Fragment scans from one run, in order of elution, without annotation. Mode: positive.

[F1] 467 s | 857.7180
m/z | height
184.072 | 0.13
799.660 | 1.00

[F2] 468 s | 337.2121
m/z | height
59.063 | 1.00
81.069 | 0.02
279.094 | 0.02
279.108 | 0.02
319.200 | 0.03
337.214 | 0.69

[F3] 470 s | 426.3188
m/z | height
118.920 | 0.02
162.949 | 0.10
180.960 | 0.01
184.080 | 0.04
222.021 | 0.03
264.267 | 0.24
417.314 | 0.10
417.338 | 0.02
426.317 | 1.00

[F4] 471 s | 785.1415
m/z | height
184.073 | 1.00
186.082 | 0.03
264.271 | 0.05
604.611 | 0.26
750.583 | 0.06
760.589 | 0.12
766.620 | 0.12
766.665 | 0.30
766.704 | 0.06
785.143 | 0.37

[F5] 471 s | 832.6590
m/z | height
184.073 | 0.07
649.512 | 0.04
670.629 | 0.03
691.616 | 0.02
773.476 | 0.02
773.510 | 0.03
774.633 | 0.45
803.117 | 0.01
809.641 | 0.02
832.652 | 1.00

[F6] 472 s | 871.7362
m/z | height
184.073 | 0.14
813.683 | 1.00
871.739 | 0.19

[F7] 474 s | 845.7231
m/z | height
184.073 | 0.15
787.586 | 0.03
787.667 | 1.00
845.715 | 0.25

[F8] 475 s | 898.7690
m/z | height
86.097 | 0.02
184.073 | 0.10
198.089 | 0.02
715.596 | 0.01
813.670 | 0.02
813.701 | 0.01
827.686 | 0.04
839.576 | 0.05
840.645 | 0.25
898.766 | 1.00

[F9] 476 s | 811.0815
m/z | height
184.073 | 0.04
264.268 | 0.27
612.608 | 0.13
626.581 | 0.03
627.587 | 0.21
630.618 | 0.47
648.629 | 0.06
751.581 | 0.33
792.672 | 1.00
793.675 | 0.06

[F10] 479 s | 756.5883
m/z | height
184.074 | 0.02
335.329 | 0.01
337.274 | 0.21
339.291 | 0.01
365.302 | 0.01
420.323 | 0.14
460.283 | 0.01
615.572 | 0.07
738.576 | 0.01
756.584 | 1.00

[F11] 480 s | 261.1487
m/z | height
98.974 | 1.00
99.976 | 0.40
124.117 | 0.05
139.999 | 0.70
141.013 | 0.26
159.995 | 0.45
160.036 | 0.28
226.150 | 0.26
261.151 | 0.07

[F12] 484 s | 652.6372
m/z | height
59.062 | 0.22
355.284 | 1.00
379.283 | 0.36
381.297 | 0.16
407.314 | 0.59
435.346 | 0.35
547.474 | 0.66
575.501 | 0.16
617.541 | 0.19
634.608 | 0.22

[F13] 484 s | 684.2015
m/z | height
207.031 | 0.02
221.084 | 0.04
267.000 | 0.02
281.052 | 0.03
341.018 | 0.15
355.069 | 0.09
400.981 | 0.02
429.088 | 0.23
445.116 | 0.01
684.201 | 1.00

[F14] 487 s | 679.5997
m/z | height
59.063 | 0.22
382.301 | 0.01
407.308 | 0.01
578.570 | 0.01
602.589 | 0.02
603.580 | 0.01
662.424 | 0.01
662.557 | 0.01
677.498 | 0.02
679.598 | 1.00

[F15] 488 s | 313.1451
m/z | height
91.056 | 0.65
121.030 | 0.06
149.024 | 1.00
205.087 | 0.22
253.223 | 0.06
257.244 | 0.06
269.043 | 0.06
296.176 | 0.06
296.191 | 0.05
313.145 | 0.47

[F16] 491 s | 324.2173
m/z | height
86.101 | 0.02
101.060 | 0.03
149.024 | 0.61
156.132 | 0.02
205.084 | 0.27
279.087 | 0.02
279.158 | 0.63
289.162 | 0.02
324.221 | 1.00

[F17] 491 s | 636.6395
m/z | height
59.062 | 0.05
250.241 | 0.07
264.269 | 0.26
282.281 | 0.04
339.283 | 0.05
600.591 | 0.09
600.620 | 0.04
601.521 | 0.16
618.617 | 1.00
636.640 | 0.58

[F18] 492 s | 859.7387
m/z | height
184.072 | 0.12
801.685 | 1.00
859.734 | 0.25

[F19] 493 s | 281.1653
m/z | height
121.027 | 0.04
122.033 | 0.04
123.031 | 0.04
149.023 | 0.54
150.026 | 0.86
151.028 | 1.00
205.090 | 0.04
206.090 | 0.10
207.091 | 0.18
281.166 | 0.25

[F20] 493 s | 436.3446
m/z | height
149.024 | 0.73
167.034 | 0.30
217.062 | 0.05
261.040 | 0.05
261.145 | 0.16
279.159 | 0.15
377.118 | 0.15
391.282 | 1.00
401.354 | 0.04
419.315 | 0.16

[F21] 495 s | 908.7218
m/z | height
184.073 | 0.06
630.581 | 0.30
640.599 | 0.02
764.600 | 0.07
823.669 | 0.33
825.672 | 0.02
850.664 | 1.00
908.713 | 0.57

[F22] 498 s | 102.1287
m/z | height
58.068 | 0.03
60.047 | 1.00
60.083 | 0.28
102.127 | 0.88

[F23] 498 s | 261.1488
m/z | height
98.976 | 1.00
99.981 | 0.39
139.997 | 0.27
141.000 | 0.07
141.040 | 0.14
160.032 | 0.29

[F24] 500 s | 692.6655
m/z | height
59.063 | 0.06
301.141 | 0.13
302.143 | 0.10
413.265 | 0.26
414.268 | 0.38
616.607 | 0.01
674.642 | 0.01
675.578 | 0.03
692.665 | 1.00

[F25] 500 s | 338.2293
m/z | height
55.058 | 0.05
59.063 | 1.00
60.066 | 0.21
60.084 | 0.24
95.088 | 0.03
149.019 | 0.05
256.268 | 0.04
280.097 | 0.07
321.220 | 0.06
321.306 | 0.06

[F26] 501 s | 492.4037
m/z | height
102.128 | 1.00
149.025 | 0.07
355.003 | 0.03
391.279 | 0.07
393.279 | 0.03
492.409 | 0.69

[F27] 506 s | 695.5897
m/z | height
59.062 | 0.10
579.526 | 0.03
580.539 | 0.37
635.508 | 0.01
695.588 | 1.00

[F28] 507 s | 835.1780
m/z | height
184.072 | 0.01
474.367 | 0.01
614.618 | 0.03
632.633 | 0.02
633.639 | 0.01
652.609 | 0.01
776.600 | 0.02
805.642 | 0.05
832.586 | 0.02
835.171 | 1.00

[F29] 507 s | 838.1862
m/z | height
654.612 | 0.71
655.618 | 0.12
778.608 | 1.00
779.613 | 0.30
838.179 | 0.16

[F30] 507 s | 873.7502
m/z | height
184.073 | 0.14
815.699 | 1.00
873.754 | 0.20

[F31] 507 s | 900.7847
m/z | height
184.073 | 0.10
717.611 | 0.14
815.698 | 0.04
829.706 | 0.05
841.601 | 0.73
842.698 | 0.03
900.780 | 1.00

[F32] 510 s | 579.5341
m/z | height
301.141 | 0.90
579.534 | 1.00

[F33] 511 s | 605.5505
m/z | height
236.237 | 0.22
237.240 | 0.13
250.251 | 0.07
252.269 | 0.09
264.268 | 1.00
265.272 | 0.82
282.281 | 0.14
283.283 | 0.12
575.595 | 0.12
587.597 | 0.45

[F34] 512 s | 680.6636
m/z | height
59.063 | 0.19
383.316 | 0.70
407.316 | 1.00
409.330 | 0.09
495.267 | 0.07
551.327 | 0.07
575.503 | 0.97
607.390 | 0.11
663.452 | 0.41
680.657 | 0.64

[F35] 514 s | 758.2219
m/z | height
184.073 | 0.07
221.083 | 0.03
281.050 | 0.12
326.964 | 0.01
341.016 | 0.05
355.070 | 0.04
415.036 | 0.04
429.088 | 0.07
503.107 | 0.11
758.222 | 1.00

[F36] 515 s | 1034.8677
m/z | height
282.277 | 0.08
308.291 | 0.03
310.310 | 0.06
413.265 | 0.11
637.559 | 0.03
644.592 | 1.00
974.593 | 0.03
1017.800 | 0.36
1017.859 | 0.04
1034.862 | 0.82

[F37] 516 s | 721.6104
m/z | height
59.063 | 0.28
74.099 | 0.05
184.071 | 0.03
262.254 | 0.05
580.525 | 0.07
630.614 | 0.17
644.624 | 0.05
648.635 | 0.08
719.396 | 0.04
721.605 | 1.00

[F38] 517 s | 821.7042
m/z | height
184.073 | 0.02
632.648 | 0.01
638.583 | 0.04
638.638 | 0.06
744.630 | 0.02
762.573 | 0.05
762.624 | 0.12
763.598 | 0.04
786.661 | 0.01
821.699 | 1.00

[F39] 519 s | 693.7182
m/z | height
88.113 | 0.22
301.142 | 0.21
302.147 | 0.20
413.268 | 0.33
414.272 | 0.65
415.269 | 0.63
630.621 | 0.58
658.582 | 0.40
676.594 | 0.19
693.710 | 1.00

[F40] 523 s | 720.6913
m/z | height
59.063 | 0.06
184.071 | 0.03
579.530 | 0.16
619.625 | 0.05
644.612 | 0.01
644.642 | 0.02
660.630 | 0.01
702.655 | 0.01
703.624 | 0.02
720.693 | 1.00

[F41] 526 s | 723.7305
m/z | height
59.062 | 0.10
88.113 | 0.20
370.353 | 0.03
495.278 | 0.04
607.390 | 0.03
618.622 | 0.10
636.649 | 0.03
663.453 | 0.17
706.500 | 0.07
723.735 | 1.00

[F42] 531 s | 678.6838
m/z | height
59.063 | 0.08
339.293 | 0.01
580.539 | 0.03
580.575 | 0.01
620.626 | 0.01
643.556 | 0.03
660.664 | 0.07
661.449 | 0.02
661.686 | 0.01
678.685 | 1.00

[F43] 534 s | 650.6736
m/z | height
252.268 | 0.05
264.269 | 0.41
282.279 | 0.09
368.386 | 0.02
602.623 | 0.04
614.623 | 0.17
632.633 | 1.00

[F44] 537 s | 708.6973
m/z | height
59.063 | 0.24
409.330 | 0.13
411.346 | 0.24
435.347 | 0.27
437.363 | 0.02
575.505 | 0.28
603.532 | 0.09
632.634 | 0.10
650.642 | 0.02
708.691 | 1.00

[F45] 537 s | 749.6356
m/z | height
59.062 | 0.05
264.269 | 0.04
282.278 | 0.01
432.348 | 0.02
433.355 | 0.03
492.365 | 0.01
614.620 | 0.03
632.628 | 0.24
650.646 | 0.10
749.630 | 1.00

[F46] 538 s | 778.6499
m/z | height
88.112 | 0.04
221.048 | 0.04
467.407 | 0.07
473.328 | 0.07
547.474 | 0.06
549.484 | 0.14
575.504 | 0.40
743.620 | 0.27
761.629 | 0.08
778.659 | 1.00

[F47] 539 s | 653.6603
m/z | height
264.268 | 0.07
265.269 | 0.12
266.276 | 0.10
617.632 | 0.06
633.632 | 0.05
634.644 | 0.04
635.641 | 1.00
653.658 | 0.48

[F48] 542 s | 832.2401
m/z | height
184.073 | 0.03
221.084 | 0.03
281.050 | 0.06
341.018 | 0.02
355.070 | 0.17
415.039 | 0.02
429.090 | 0.03
503.108 | 0.03
773.501 | 0.02
832.238 | 1.00

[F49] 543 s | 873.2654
m/z | height
59.063 | 0.04
184.072 | 0.04
575.506 | 0.01
576.513 | 0.01
785.596 | 0.01
785.618 | 0.01
786.605 | 0.13
815.681 | 0.01
815.713 | 0.01
873.267 | 1.00

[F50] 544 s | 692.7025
m/z | height
59.062 | 0.07
301.142 | 0.19
302.145 | 0.12
413.264 | 0.42
414.268 | 0.66
657.577 | 0.01
692.701 | 1.00

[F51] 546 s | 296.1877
m/z | height
121.028 | 0.03
149.023 | 1.00
205.085 | 0.17
279.159 | 0.18

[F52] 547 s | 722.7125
m/z | height
59.062 | 0.08
369.349 | 0.04
423.350 | 0.04
425.363 | 0.07
449.358 | 0.03
521.457 | 0.07
575.497 | 0.03
589.520 | 0.04
646.649 | 0.03
722.711 | 1.00

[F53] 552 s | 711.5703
m/z | height
411.345 | 0.61
412.350 | 0.81
437.361 | 0.55
438.366 | 0.84
440.381 | 0.50
493.423 | 0.46
494.428 | 1.00
522.459 | 0.72
550.490 | 0.72
578.520 | 0.70

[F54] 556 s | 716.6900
m/z | height
59.063 | 0.25
282.275 | 0.01
460.344 | 0.01
600.507 | 0.01
639.618 | 0.01
699.616 | 0.01
714.425 | 0.01
716.692 | 1.00

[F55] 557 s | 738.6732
m/z | height
439.376 | 0.41
440.382 | 0.79
441.384 | 0.65
464.381 | 0.31
465.385 | 0.33
519.438 | 0.21
520.443 | 0.74
521.447 | 1.00
576.507 | 0.23
577.508 | 0.54

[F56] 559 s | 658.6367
m/z | height
360.349 | 0.15
640.627 | 1.00
658.645 | 0.45

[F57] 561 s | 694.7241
m/z | height
59.063 | 0.04
579.533 | 1.00
694.716 | 0.47

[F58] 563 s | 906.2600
m/z | height
184.071 | 0.02
221.084 | 0.02
281.050 | 0.03
295.105 | 0.01
341.020 | 0.03
355.068 | 0.08
415.032 | 0.01
429.090 | 0.13
503.107 | 0.01
906.258 | 1.00

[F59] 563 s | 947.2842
m/z | height
59.063 | 0.03
745.477 | 0.01
947.287 | 1.00

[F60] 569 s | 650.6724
m/z | height
264.268 | 0.02
282.283 | 0.03
282.315 | 0.10
296.328 | 0.02
300.325 | 0.03
368.391 | 0.05
632.666 | 0.27
633.622 | 0.03
648.596 | 0.02
650.678 | 1.00

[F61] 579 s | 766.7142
m/z | height
467.407 | 0.52
468.410 | 0.64
469.413 | 0.54
492.409 | 0.82
493.413 | 1.00
521.448 | 0.36
549.477 | 0.45
551.497 | 0.31
577.507 | 0.59
579.525 | 0.58

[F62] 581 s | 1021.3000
m/z | height
59.063 | 0.02
184.074 | 0.02
743.624 | 0.01
795.630 | 0.02
821.634 | 0.01
821.662 | 0.01
939.697 | 0.01
1002.880 | 0.01
1018.535 | 0.01
1021.301 | 1.00

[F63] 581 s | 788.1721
m/z | height
124.998 | 0.03
184.073 | 1.00
185.078 | 0.14
489.404 | 0.14
551.505 | 0.16
577.524 | 0.06
603.527 | 0.05
771.668 | 0.03
785.093 | 0.10
786.644 | 0.05

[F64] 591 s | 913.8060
m/z | height
88.113 | 0.07
577.521 | 0.06
578.519 | 0.12
601.518 | 0.50
602.521 | 1.00
603.533 | 0.37
604.536 | 0.77
614.486 | 0.08
626.519 | 0.09
896.742 | 0.50

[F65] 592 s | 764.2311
m/z | height
102.127 | 0.21
184.069 | 0.08
185.070 | 0.07
465.410 | 0.15
467.402 | 0.05
523.481 | 0.31
547.462 | 0.22
577.525 | 0.08
579.540 | 1.00
663.442 | 0.06

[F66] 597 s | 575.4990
m/z | height
149.023 | 0.08
150.026 | 0.03
205.084 | 0.06
206.090 | 0.04
239.237 | 0.01
279.160 | 0.13
280.161 | 0.11
297.189 | 0.01
575.500 | 1.00

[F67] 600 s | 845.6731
m/z | height
546.459 | 0.50
547.471 | 0.72
548.473 | 0.96
549.486 | 0.52
550.490 | 0.78
572.475 | 0.62
574.489 | 0.71
599.502 | 0.52
600.505 | 0.94
828.714 | 1.00

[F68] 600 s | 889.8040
m/z | height
88.113 | 0.02
313.273 | 0.02
576.505 | 0.02
577.517 | 0.57
578.521 | 1.00
590.482 | 0.02
616.502 | 0.05
854.728 | 0.02
872.741 | 0.34

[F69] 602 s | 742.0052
m/z | height
467.406 | 0.01
468.404 | 0.01
468.429 | 0.01
496.436 | 0.01
524.463 | 0.01
576.848 | 0.01
577.849 | 0.20
659.926 | 0.11
739.629 | 0.01
742.006 | 1.00

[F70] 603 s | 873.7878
m/z | height
574.488 | 0.48
575.494 | 0.77
576.501 | 0.81
577.508 | 0.57
578.512 | 0.46
599.495 | 0.54
600.498 | 0.54
601.508 | 0.32
602.511 | 0.27
856.737 | 1.00

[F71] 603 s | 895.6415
m/z | height
549.487 | 0.80
550.491 | 1.00
575.502 | 0.25
576.507 | 0.40
596.475 | 0.14
621.488 | 0.19
622.491 | 0.40
624.507 | 0.25
650.523 | 0.17
878.731 | 0.49

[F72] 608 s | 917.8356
m/z | height
88.113 | 0.16
89.116 | 0.02
601.528 | 0.02
602.521 | 0.03
603.539 | 0.02
604.543 | 0.03
851.701 | 0.01
900.752 | 0.02
901.723 | 0.03
917.828 | 1.00

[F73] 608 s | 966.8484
m/z | height
88.113 | 0.16
575.499 | 0.03
577.520 | 0.11
603.522 | 0.01
653.547 | 0.01
655.567 | 0.01
826.693 | 0.01
949.777 | 0.03
963.739 | 0.01
966.840 | 1.00

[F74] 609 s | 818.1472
m/z | height
184.073 | 0.73
519.449 | 0.54
545.450 | 0.70
547.468 | 0.52
551.492 | 0.79
551.512 | 0.54
577.507 | 0.33
579.533 | 0.76
601.500 | 0.51
800.805 | 1.00

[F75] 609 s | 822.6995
m/z | height
522.459 | 0.55
523.465 | 0.76
524.474 | 0.80
525.477 | 0.76
548.474 | 0.91
549.478 | 1.00
550.490 | 0.38
551.493 | 0.41
576.506 | 0.76
577.509 | 0.93

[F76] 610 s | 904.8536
m/z | height
102.128 | 1.00
575.504 | 0.09
577.516 | 0.05
886.849 | 0.05
887.731 | 0.06

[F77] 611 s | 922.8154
m/z | height
313.257 | 0.21
575.501 | 0.85
599.502 | 0.12
601.517 | 0.67
623.503 | 0.43
625.517 | 0.79
649.517 | 0.80
651.534 | 0.19
887.746 | 0.11
905.758 | 1.00

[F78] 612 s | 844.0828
m/z | height
263.256 | 0.55
339.284 | 0.34
523.474 | 0.78
543.440 | 0.50
549.483 | 1.00
571.478 | 0.81
573.483 | 0.44
577.500 | 0.30
577.521 | 0.40
599.502 | 0.83

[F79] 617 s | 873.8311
m/z | height
573.487 | 0.50
574.490 | 0.72
575.502 | 0.62
576.505 | 0.84
577.518 | 0.64
578.521 | 0.91
599.502 | 0.71
600.505 | 1.00
602.521 | 0.31
856.746 | 0.94

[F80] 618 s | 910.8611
m/z | height
563.502 | 0.16
577.519 | 1.00
589.519 | 0.61
591.534 | 0.29
611.502 | 0.55
623.501 | 0.17
625.519 | 0.17
637.518 | 0.59
892.844 | 0.42
893.759 | 0.69

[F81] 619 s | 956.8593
m/z | height
88.113 | 0.07
102.128 | 0.16
939.787 | 0.01
956.852 | 1.00

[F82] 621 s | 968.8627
m/z | height
88.113 | 0.14
577.516 | 0.06
951.791 | 0.01
951.831 | 0.01
968.858 | 1.00

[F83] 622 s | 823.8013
m/z | height
522.461 | 0.14
523.472 | 0.59
524.475 | 0.76
549.487 | 0.74
550.491 | 1.00
551.503 | 0.28
552.507 | 0.48
577.519 | 0.47
578.522 | 0.78
606.554 | 0.11

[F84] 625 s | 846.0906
m/z | height
547.479 | 1.00
548.483 | 0.61
549.479 | 0.80
550.474 | 0.20
550.502 | 0.17
551.512 | 0.39
573.489 | 0.47
575.483 | 0.18
575.518 | 0.27
758.550 | 0.38

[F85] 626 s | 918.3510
m/z | height
611.908 | 0.04
612.884 | 0.28
613.889 | 1.00
614.897 | 0.28
615.895 | 0.02
915.416 | 0.03
918.348 | 0.85

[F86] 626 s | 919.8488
m/z | height
88.113 | 0.06
612.885 | 0.03
613.890 | 0.51
614.894 | 1.00
615.897 | 0.35
919.851 | 0.35

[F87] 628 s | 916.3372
m/z | height
610.872 | 0.10
611.878 | 0.68
612.884 | 0.65
613.890 | 0.32
614.893 | 0.04
913.415 | 0.02
916.338 | 1.00

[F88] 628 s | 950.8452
m/z | height
313.261 | 0.13
339.280 | 0.20
577.519 | 1.00
603.535 | 0.87
629.550 | 0.31
649.517 | 0.26
651.534 | 0.81
653.550 | 0.20
677.551 | 0.59
933.790 | 0.89

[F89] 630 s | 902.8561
m/z | height
578.520 | 0.36
579.524 | 0.35
601.512 | 0.58
602.520 | 0.83
603.525 | 1.00
604.535 | 0.67
605.540 | 0.74
628.537 | 0.37
629.540 | 0.49
885.780 | 0.84

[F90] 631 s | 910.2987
m/z | height
605.841 | 0.11
606.849 | 0.14
607.855 | 0.13
608.858 | 0.07
609.842 | 0.08
609.861 | 0.07
610.866 | 0.08
621.468 | 0.08
905.752 | 0.35
910.293 | 1.00

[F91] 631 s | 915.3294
m/z | height
610.871 | 0.28
611.876 | 0.30
612.880 | 0.21
613.891 | 0.06
615.533 | 0.03
617.549 | 0.03
632.627 | 0.03
634.644 | 0.04
896.863 | 0.06
915.330 | 1.00

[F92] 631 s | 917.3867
m/z | height
611.879 | 0.08
612.884 | 1.00
613.889 | 0.55
614.894 | 0.05

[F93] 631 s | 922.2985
m/z | height
88.112 | 0.03
577.518 | 0.05
578.525 | 0.03
603.543 | 0.02
613.880 | 0.02
614.879 | 0.01
616.892 | 0.03
649.522 | 0.03
905.756 | 0.02
922.298 | 1.00

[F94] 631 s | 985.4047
m/z | height
60.084 | 0.05
88.109 | 0.06
88.116 | 0.15
102.127 | 0.49
103.134 | 0.03
602.518 | 0.30
867.712 | 0.32
985.395 | 1.00

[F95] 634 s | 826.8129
m/z | height
523.469 | 0.04
524.472 | 0.11
525.476 | 0.10
551.501 | 0.30
552.505 | 0.93
553.508 | 1.00
580.536 | 0.07
581.539 | 0.11

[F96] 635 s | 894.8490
m/z | height
59.062 | 0.01
88.113 | 0.15
549.481 | 0.01
551.498 | 0.02
552.508 | 0.04
577.518 | 0.04
577.555 | 0.01
578.522 | 0.06
834.747 | 0.02
894.841 | 1.00

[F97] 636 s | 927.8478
m/z | height
580.537 | 0.13
604.536 | 0.17
605.549 | 0.59
606.553 | 1.00
625.517 | 0.23
626.521 | 0.47
627.533 | 0.21
628.538 | 0.43
654.552 | 0.24
910.791 | 0.57

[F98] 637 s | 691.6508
m/z | height
147.117 | 0.02
161.132 | 0.03
369.352 | 0.80
370.355 | 1.00
674.593 | 0.03

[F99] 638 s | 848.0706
m/z | height
547.477 | 0.31
549.495 | 0.61
550.485 | 0.41
551.503 | 0.68
574.485 | 0.36
575.504 | 1.00
576.501 | 0.68
577.522 | 0.78
591.532 | 0.41
602.525 | 0.45

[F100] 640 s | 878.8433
m/z | height
576.506 | 0.31
577.513 | 0.62
578.520 | 0.97
579.524 | 1.00
580.536 | 0.28
581.539 | 0.29
603.534 | 0.26
604.537 | 0.78
605.540 | 0.88
861.777 | 0.12

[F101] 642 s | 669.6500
m/z | height
369.351 | 0.24
370.355 | 0.84
371.358 | 1.00
372.362 | 0.46

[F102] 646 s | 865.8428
m/z | height
552.501 | 0.17
563.500 | 0.16
564.505 | 0.29
565.516 | 0.40
566.521 | 0.71
577.517 | 0.31
578.521 | 0.62
580.537 | 0.23
591.534 | 0.48
592.537 | 1.00

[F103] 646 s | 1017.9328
m/z | height
369.351 | 0.30
647.571 | 0.01
649.586 | 0.02
737.688 | 0.01
859.750 | 0.01
883.769 | 0.01
957.702 | 0.01
959.775 | 0.01
959.815 | 0.02
1017.931 | 1.00

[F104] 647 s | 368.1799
m/z | height
88.113 | 1.00
89.116 | 0.40
90.122 | 0.06
102.096 | 0.05
105.069 | 0.06
135.121 | 0.05
160.120 | 0.05
161.131 | 0.06
215.177 | 0.06
260.248 | 0.07

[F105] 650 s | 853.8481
m/z | height
551.504 | 0.43
552.507 | 0.68
579.535 | 0.64
580.538 | 1.00
608.570 | 0.04

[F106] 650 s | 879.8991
m/z | height
552.507 | 0.05
577.516 | 0.69
578.520 | 0.91
579.531 | 0.71
580.534 | 0.87
605.547 | 0.71
606.551 | 1.00
608.565 | 0.05
862.793 | 0.10
877.011 | 0.07

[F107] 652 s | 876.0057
m/z | height
575.507 | 0.39
576.506 | 0.89
577.519 | 0.43
578.524 | 0.79
601.515 | 0.44
602.523 | 1.00
603.531 | 0.07
604.536 | 0.14
858.731 | 0.04
858.773 | 0.13

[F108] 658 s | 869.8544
m/z | height
565.524 | 0.02
579.536 | 0.17
580.536 | 0.54
581.543 | 1.00
582.544 | 0.81

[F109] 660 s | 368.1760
m/z | height
88.112 | 1.00
89.116 | 0.44
90.120 | 0.06
102.090 | 0.02
102.129 | 0.03
233.223 | 0.02
323.320 | 0.03

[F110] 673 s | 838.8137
m/z | height
537.522 | 0.17
551.502 | 0.13
565.551 | 1.00
579.537 | 0.08
593.581 | 0.07
621.614 | 0.03
761.500 | 0.04
778.617 | 0.04
821.801 | 0.15
838.804 | 0.68

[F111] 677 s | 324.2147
m/z | height
86.095 | 0.04
88.112 | 0.04
149.021 | 0.48
205.083 | 0.23
279.097 | 0.02
279.160 | 0.37
289.197 | 0.09
307.169 | 0.03
307.271 | 0.07
324.214 | 1.00

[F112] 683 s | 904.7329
m/z | height
575.509 | 0.04
577.513 | 0.09
603.535 | 0.50
604.537 | 0.13
605.546 | 1.00
607.559 | 0.03
607.594 | 0.08
631.576 | 0.16
887.800 | 0.03
887.846 | 0.04

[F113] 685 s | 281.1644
m/z | height
121.029 | 0.03
122.032 | 0.03
123.034 | 0.03
149.022 | 0.57
150.026 | 0.79
151.028 | 1.00
205.086 | 0.04
206.089 | 0.08
207.092 | 0.20
281.165 | 0.24

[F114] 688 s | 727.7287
m/z | height
279.226 | 0.01
419.386 | 0.02
433.400 | 0.01
449.359 | 0.04
503.473 | 0.01
531.519 | 0.02
544.492 | 0.02
709.708 | 0.02
727.732 | 1.00

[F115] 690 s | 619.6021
m/z | height
57.073 | 0.01
71.085 | 0.01
88.112 | 0.01
559.194 | 0.01
602.394 | 0.01
617.521 | 0.01
617.594 | 0.01
619.601 | 1.00

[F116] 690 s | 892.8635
m/z | height
549.492 | 0.04
577.520 | 0.07
591.567 | 0.08
593.584 | 0.38
619.595 | 0.57
621.616 | 0.09
647.631 | 0.14
857.708 | 0.05
875.838 | 0.10
892.856 | 1.00

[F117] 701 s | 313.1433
m/z | height
91.055 | 0.77
105.029 | 0.07
149.023 | 1.00
205.084 | 0.24
226.985 | 0.02
239.064 | 0.05
269.033 | 0.10
281.268 | 0.03
295.220 | 0.03
313.146 | 0.61

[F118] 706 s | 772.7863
m/z | height
125.131 | 0.02
184.074 | 0.03
279.231 | 0.03
298.275 | 0.03
475.523 | 0.35
492.552 | 0.05
571.604 | 0.02
643.634 | 0.03
755.763 | 0.70
772.791 | 1.00

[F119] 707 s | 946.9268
m/z | height
577.516 | 0.10
603.531 | 0.07
645.615 | 0.07
647.629 | 1.00
673.646 | 0.59
675.666 | 0.03
929.887 | 0.18

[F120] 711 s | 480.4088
m/z | height
88.112 | 1.00
89.116 | 0.37
90.120 | 0.03
167.993 | 0.24
414.269 | 0.02
445.367 | 0.03
462.247 | 0.10
463.380 | 0.05

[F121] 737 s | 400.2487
m/z | height
74.098 | 0.07
88.113 | 1.00
238.952 | 0.10
300.161 | 0.08
311.296 | 0.07
318.122 | 0.08
341.082 | 0.06
365.322 | 0.16
382.295 | 0.06
383.264 | 0.06

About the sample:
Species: Homo sapiens
Material: serum
Clinical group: fatty liver disease (NAFLD)
Treatment: subcutaneous leptin
Method: positive mode QTOF
Time: 1 month
Project: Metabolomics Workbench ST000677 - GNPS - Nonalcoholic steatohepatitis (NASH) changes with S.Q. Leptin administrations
